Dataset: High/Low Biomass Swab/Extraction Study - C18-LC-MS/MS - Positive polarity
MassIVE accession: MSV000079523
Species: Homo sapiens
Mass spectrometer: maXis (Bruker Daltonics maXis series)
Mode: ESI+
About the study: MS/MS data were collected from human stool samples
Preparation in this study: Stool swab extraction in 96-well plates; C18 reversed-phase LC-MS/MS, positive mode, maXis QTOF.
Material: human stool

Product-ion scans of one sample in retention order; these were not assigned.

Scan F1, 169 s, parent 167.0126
84.958,52%
101.027,52%
102.968,44%
106.033,41%
114.889,53%
120.975,35%
122.041,51%
124.090,18%
125.061,33%
125.084,48%
125.987,62%
131.068,43%
136.096,53%
142.058,59%
142.967,70%
143.996,59%
144.959,47%
145.019,79%
146.036,68%
148.015,35%
149.026,60%
149.072,74%
149.966,100%
151.061,45%
152.976,37%
153.892,5%
155.049,80%
162.011,78%

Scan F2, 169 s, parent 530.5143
88.929,51%
149.060,36%
185.026,36%
187.947,43%
197.052,35%
286.912,33%
290.896,36%
292.938,40%
311.022,32%
328.394,47%
331.011,44%
332.920,31%
337.109,45%
341.231,46%
351.976,35%
367.455,67%
384.119,56%
422.037,36%
435.785,55%
440.921,56%
442.492,35%
446.907,52%
449.146,54%
455.035,37%
472.896,40%
478.051,33%
484.939,56%
488.163,36%
489.174,40%
498.492,36%
503.186,35%
509.996,44%
511.007,100%
514.356,37%
519.491,47%
520.530,48%

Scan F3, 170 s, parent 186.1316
79.993,37%
84.955,58%
85.965,33%
123.084,44%
125.986,39%
127.006,37%
127.095,41%
127.993,38%
128.020,62%
139.114,53%
141.010,27%
141.959,58%
143.994,100%
162.007,63%
163.019,30%
163.114,79%
180.030,43%
181.125,37%
181.961,45%
184.029,58%

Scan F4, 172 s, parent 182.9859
97.970,59%
101.029,42%
113.964,36%
118.946,27%
133.980,28%
141.956,71%
141.982,28%
151.066,30%
157.976,15%
158.977,30%
159.970,100%
159.997,27%
160.077,6%
160.165,11%
160.971,23%
162.002,12%
164.064,30%
165.117,25%
167.017,26%
171.102,28%
181.071,38%

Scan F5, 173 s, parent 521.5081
206.896,14%
229.927,21%
249.896,10%
270.926,13%
272.857,21%
321.931,16%
323.133,12%
324.926,10%
330.671,20%
339.214,14%
343.866,20%
373.443,10%
377.430,15%
382.251,11%
405.220,12%
433.935,12%
438.924,10%
445.492,18%
451.952,13%
453.399,12%
454.933,18%
457.098,10%
474.255,22%
489.486,14%
497.112,12%
498.493,100%
498.532,27%
499.003,25%
499.496,16%
501.043,16%
504.752,13%
507.503,42%
507.991,15%
508.489,14%
509.897,13%
519.047,11%

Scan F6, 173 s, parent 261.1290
140.002,14%
141.010,6%
143.994,19%
145.105,18%
160.989,16%
162.027,16%
163.008,17%
163.036,8%
164.015,6%
192.877,15%
195.990,9%
203.036,20%
207.136,5%
222.025,16%
226.847,17%
246.098,18%
251.148,16%
261.133,100%

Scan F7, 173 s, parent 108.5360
85.007,40%
86.508,28%
87.006,55%
89.507,54%
89.552,15%
98.511,100%
100.518,58%

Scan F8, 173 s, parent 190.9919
95.090,28%
105.956,27%
108.938,21%
117.922,32%
125.983,25%
130.086,44%
131.958,19%
132.919,18%
133.966,5%
139.983,40%
141.982,23%
143.995,31%
145.019,22%
149.085,18%
166.980,35%
167.944,18%
167.979,100%
169.963,24%
181.235,15%
188.031,23%

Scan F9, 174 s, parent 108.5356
87.002,75%
98.014,100%
106.037,91%

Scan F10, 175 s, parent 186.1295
95.049,35%
109.062,66%
109.129,5%
123.115,42%
125.988,35%
128.960,43%
131.983,57%
143.829,34%
143.994,43%
144.995,58%
145.109,60%
162.014,55%
162.019,33%
162.993,14%
163.117,100%
164.040,15%
164.127,66%
167.010,53%
167.049,90%
168.096,28%
169.075,14%
174.035,54%
179.976,50%
181.133,34%
181.950,29%
182.124,34%

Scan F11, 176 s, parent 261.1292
90.055,22%
109.025,24%
127.091,18%
130.089,24%
143.998,26%
162.005,17%
190.877,20%
193.078,21%
195.907,8%
198.195,16%
203.033,22%
203.084,20%
204.040,31%
216.022,25%
221.042,17%
238.003,20%
238.943,27%
240.041,25%
241.973,19%
245.079,14%
246.132,23%
248.245,13%
256.301,10%
256.954,18%
261.130,100%

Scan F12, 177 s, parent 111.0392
79.016,96%
87.006,100%
88.020,97%
96.011,86%
97.011,79%
97.028,11%
98.018,40%
98.969,21%
99.013,99%
100.027,91%
104.032,16%
108.026,24%
109.029,61%

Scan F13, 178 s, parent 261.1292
87.041,18%
101.059,13%
118.065,17%
120.026,13%
132.960,10%
141.086,10%
143.991,11%
150.974,15%
160.992,8%
162.007,10%
170.007,15%
177.115,16%
178.993,12%
179.142,11%
186.109,4%
201.086,17%
203.035,17%
205.101,6%
217.128,6%
218.073,13%
221.152,16%
230.132,14%
232.169,17%
235.974,9%
242.955,12%
243.122,13%
256.951,13%
261.131,100%

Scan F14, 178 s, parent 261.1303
78.942,19%
84.962,18%
134.872,22%
135.075,13%
136.073,16%
143.993,27%
144.018,15%
160.992,11%
162.006,24%
172.097,26%
172.943,7%
178.991,16%
186.106,12%
198.039,16%
202.985,15%
203.034,13%
204.051,25%
209.035,18%
214.252,13%
219.941,12%
220.939,11%
221.051,16%
246.129,15%
259.094,12%
261.133,100%

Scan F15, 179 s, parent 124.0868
106.963,24%
106.981,20%
116.979,33%
124.089,100%

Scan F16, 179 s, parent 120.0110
78.983,34%
96.997,38%
97.027,58%
97.995,25%
101.948,43%
105.024,37%
112.986,17%
113.964,27%
114.973,38%
120.010,100%

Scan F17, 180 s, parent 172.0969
78.051,32%
125.986,71%
132.009,82%
143.994,100%
150.011,58%
152.114,54%
157.025,68%
157.991,36%
162.043,68%

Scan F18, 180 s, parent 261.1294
84.963,18%
88.063,21%
88.076,8%
98.985,16%
133.035,18%
177.025,13%
178.911,10%
198.954,14%
203.036,8%
203.963,12%
204.026,10%
205.007,13%
220.056,14%
221.047,13%
221.122,10%
227.116,10%
243.122,14%
245.132,10%
261.129,100%

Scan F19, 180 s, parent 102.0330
79.017,100%
79.082,2%
82.022,12%
84.958,15%
88.023,87%
88.100,6%
97.029,65%
97.113,5%
100.028,16%
100.104,5%

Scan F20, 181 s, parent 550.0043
115.962,92%
154.885,40%
182.981,33%
229.933,34%
241.087,46%
258.972,40%
304.927,32%
337.105,42%
340.938,34%
341.231,35%
364.962,33%
385.827,36%
395.486,54%
415.344,38%
446.180,39%
460.411,31%
475.494,32%
483.382,32%
490.193,32%
496.478,49%
498.509,33%
507.494,37%
512.167,32%
514.169,34%
519.006,50%
523.159,42%
526.986,100%
527.988,33%
529.490,44%
530.012,37%
532.000,46%
536.476,42%
540.490,35%
541.947,33%
545.986,32%
548.239,32%

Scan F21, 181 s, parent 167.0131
84.958,100%
98.957,16%
105.035,61%
124.085,21%
125.073,26%
125.988,81%
126.042,33%
139.055,37%
144.000,29%
144.993,30%
145.014,25%
149.978,23%
162.010,21%
163.018,22%
164.997,26%

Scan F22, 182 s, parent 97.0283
87.002,100%

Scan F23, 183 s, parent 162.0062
84.958,47%
104.010,50%
105.030,50%
111.041,56%
121.970,33%
122.021,46%
127.973,23%
137.993,90%
138.044,61%
138.166,10%
139.982,40%
143.053,57%
143.996,100%
145.005,37%
145.841,27%
155.998,61%
159.997,49%

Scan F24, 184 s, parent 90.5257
79.016,92%
79.087,7%
80.879,10%
87.004,14%
88.023,100%

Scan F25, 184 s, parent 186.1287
77.004,37%
98.991,29%
102.059,33%
105.033,32%
109.064,59%
119.976,48%
127.095,83%
143.998,76%
145.106,53%
145.134,48%
157.991,35%
162.012,81%
162.965,36%
163.026,41%
163.114,100%
163.148,39%
164.941,39%
165.030,34%
181.042,34%
181.122,36%

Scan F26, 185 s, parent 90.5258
77.928,4%
79.017,62%
80.018,16%
88.021,100%

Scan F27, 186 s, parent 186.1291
75.024,35%
84.957,30%
97.992,28%
98.961,42%
103.059,30%
115.947,33%
127.077,41%
127.098,30%
128.023,32%
128.097,28%
132.941,38%
133.130,12%
143.995,46%
144.973,34%
145.106,82%
145.945,36%
146.105,39%
149.961,24%
157.986,40%
159.047,49%
162.009,73%
163.116,100%
164.117,10%
167.062,29%
167.944,33%
180.016,36%
180.035,45%
181.124,28%

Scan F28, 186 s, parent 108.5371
87.002,82%
89.953,70%
96.009,57%
98.014,100%
106.031,18%

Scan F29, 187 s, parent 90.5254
79.018,64%
87.000,19%
88.023,100%

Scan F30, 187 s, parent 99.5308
79.020,100%
87.002,34%
88.023,88%
97.027,47%
